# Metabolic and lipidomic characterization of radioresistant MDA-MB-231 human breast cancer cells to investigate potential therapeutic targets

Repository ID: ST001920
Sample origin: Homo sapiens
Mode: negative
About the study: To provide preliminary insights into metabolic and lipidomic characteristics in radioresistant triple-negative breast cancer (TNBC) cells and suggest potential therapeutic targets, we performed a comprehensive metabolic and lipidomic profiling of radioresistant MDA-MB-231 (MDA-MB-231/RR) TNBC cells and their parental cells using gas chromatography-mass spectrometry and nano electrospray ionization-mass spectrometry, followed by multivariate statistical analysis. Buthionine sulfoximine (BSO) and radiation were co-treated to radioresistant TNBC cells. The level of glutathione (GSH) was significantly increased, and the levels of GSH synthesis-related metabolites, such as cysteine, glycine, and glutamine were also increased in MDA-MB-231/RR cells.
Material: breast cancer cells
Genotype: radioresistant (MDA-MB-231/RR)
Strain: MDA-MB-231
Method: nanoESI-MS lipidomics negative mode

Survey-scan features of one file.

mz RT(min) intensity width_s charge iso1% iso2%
693.5 1.05 3.0e3 5 - - -
538.1 1.05 5.7e3 5 - - -
606.6 1.05 5.1e3 3 - - -
784.2 1.05 4.9e3 5 - - -
576.0 1.05 4.9e3 11 - - -
721.5 1.05 4.3e3 1 - - -
578.7 1.05 3.7e3 4 - - -
599.3 1.05 3.5e3 10 - - -
833.7 1.05 3.4e3 11 - - -
1044.4 1.05 3.4e3 3 - - -
764.4 1.05 3.1e3 5 - - -
577.6 1.06 4.7e3 2 - - -
835.5 1.06 4.2e3 4 - - -
744.6 1.06 4.1e3 5 - - -
1066.0 1.06 4.1e3 14 - - -
639.9 1.06 3.6e3 3 - - -
633.2 1.06 3.5e3 2 - - -
634.5 1.06 3.4e3 20 - - -
1061.8 1.06 3.4e3 8 - - -
623.2 1.06 3.3e3 10 - - -
1063.3 1.06 2.9e3 8 - - -
718.6 1.06 7.1e3 3 - - -
1066.1 1.06 5.5e3 1 1 84 -
611.7 1.06 4.7e3 2 - - -
1040.4 1.06 3.6e3 7 - - -
810.5 1.06 3.5e3 8 - - -
792.6 1.06 3.2e3 4 1 63 -
569.2 1.06 3.0e3 9 - - -
812.6 1.06 2.9e3 2 - - -
785.1 1.06 6.8e3 6 - - -
536.0 1.06 6.4e3 13 - - -
557.2 1.06 5.2e3 9 - - -
639.2 1.06 4.1e3 2 - - -
575.7 1.06 3.8e3 3 - - -
1040.8 1.06 3.6e3 9 1 69 -
791.5 1.06 3.4e3 2 - - -
1063.8 1.06 3.2e3 5 - - -
1012.7 1.06 3.0e3 6 - - -
632.4 1.06 4.7e3 6 - - -
1038.7 1.06 4.0e3 5 - - -
762.2 1.06 3.8e3 11 - - -
1043.7 1.06 3.8e3 2 1 74 -
775.5 1.06 3.5e3 8 - - -
762.6 1.06 3.4e3 6 - - -
1012.5 1.06 3.1e3 7 - - -
1056.2 1.06 2.9e3 3 1 88 -
863.4 1.07 3.3e3 1 - - -
634.6 1.07 3.3e3 12 - - -
641.2 1.07 3.1e3 7 - - -
757.5 1.07 3.1e3 4 - - -
722.5 1.07 2.9e3 4 - - -
1030.7 1.07 2.9e3 5 - - -
762.1 1.07 2.9e3 2 - - -
609.6 1.07 6.7e3 11 - - -
757.9 1.07 4.3e3 4 - - -
810.7 1.07 4.0e3 3 - - -
642.1 1.07 3.4e3 7 - - -
605.0 1.07 3.4e3 8 - - -
600.5 1.07 3.2e3 4 - - -
835.3 1.07 3.2e3 2 - - -
644.2 1.07 2.9e3 7 - - -
629.4 1.07 2.9e3 2 - - -
654.1 1.07 2.8e3 8 - - -
628.3 1.07 3.9e3 9 - - -
569.2 1.07 3.6e3 7 - - -
746.6 1.07 3.1e3 8 - - -
886.6 1.07 6.3e3 7 1 63 -
818.5 1.07 6.1e3 5 1 74 -
588.0 1.07 5.8e3 15 - - -
863.6 1.07 4.7e3 7 - - -
552.3 1.07 4.2e3 5 - - -
766.6 1.07 4.2e3 4 - - -
833.8 1.07 3.6e3 4 - - -
1042.7 1.07 3.2e3 2 1 76 -
1087.3 1.07 3.0e3 1 1 106 -
533.1 1.07 2.9e3 11 - - -
596.1 1.07 6.9e3 4 - - -
560.0 1.07 6.0e3 15 - - -
784.8 1.07 5.2e3 4 - - -
618.1 1.07 4.5e3 4 - - -
749.6 1.07 4.0e3 3 - - -
1041.0 1.07 3.5e3 13 - - -
836.7 1.07 3.2e3 1 - - -
614.1 1.08 5.1e3 4 - - -
540.2 1.08 4.4e3 5 - - -
838.5 1.08 3.8e3 5 - - -
1062.3 1.08 3.8e3 1 - - -
832.5 1.08 3.4e3 6 - - -
1069.8 1.08 2.9e3 2 - - -
818.4 1.08 5.9e3 6 - - -
568.4 1.08 4.8e3 1 - - -
1066.6 1.08 4.0e3 1 - - -
832.5 1.08 3.4e3 20 - - -
834.1 1.08 3.3e3 6 - - -
510.0 1.08 3.3e3 11 - - -
629.7 1.08 2.9e3 6 - - -
721.5 1.08 2.8e3 6 - - -
761.5 1.08 6.4e3 1 - - -
607.6 1.08 6.2e3 7 - - -
534.2 1.08 4.7e3 7 - - -
